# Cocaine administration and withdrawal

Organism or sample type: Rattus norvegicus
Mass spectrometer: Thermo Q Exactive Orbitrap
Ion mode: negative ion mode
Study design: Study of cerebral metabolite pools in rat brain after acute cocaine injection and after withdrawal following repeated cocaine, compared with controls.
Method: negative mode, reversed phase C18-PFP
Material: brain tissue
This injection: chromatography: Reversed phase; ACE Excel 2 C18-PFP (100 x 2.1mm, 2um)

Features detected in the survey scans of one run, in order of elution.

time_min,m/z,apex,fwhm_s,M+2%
0.65,266.9,9.1e4,4,-
0.65,313.3,6.6e4,2,-
0.65,183.0,5.8e4,2,-
0.65,291.2,5.1e4,2,-
0.65,330.0,4.5e4,2,-
0.65,335.9,4.0e4,3,-
0.65,517.1,4.0e4,3,-
0.65,529.0,3.9e4,3,-
0.65,145.0,9.9e5,2,-
0.65,332.2,2.8e5,3,-
0.65,393.9,1.0e5,2,-
0.65,400.9,8.7e4,2,-
0.65,304.1,8.2e4,2,-
0.65,318.1,8.2e4,2,-
0.65,311.1,6.4e4,2,-
0.65,284.1,5.0e4,2,-
0.65,283.0,4.0e4,3,-
0.66,325.1,4.3e5,3,6
0.66,118.0,4.1e5,3,-
0.66,298.1,2.2e5,3,-
0.66,305.1,1.9e5,3,-
0.66,286.0,7.6e4,3,-
0.66,278.9,7.5e4,2,-
0.66,435.9,5.5e4,3,-
0.67,179.0,2.0e6,2,2
0.67,186.1,8.6e5,2,4
0.67,366.1,4.4e5,2,12
0.67,185.1,3.4e5,2,-
0.67,358.9,3.3e5,2,-
0.67,89.0,3.2e5,2,-
0.67,119.0,2.4e5,2,-
0.67,161.0,2.0e5,6,13
0.67,101.0,1.3e5,3,-
0.67,184.1,1.0e5,2,-
0.67,225.0,9.8e4,2,-
0.67,404.0,8.7e4,2,20
0.67,117.0,8.6e4,3,-
0.67,331.2,7.2e4,2,-
0.67,232.1,7.1e4,2,-
0.67,262.9,6.8e4,3,-
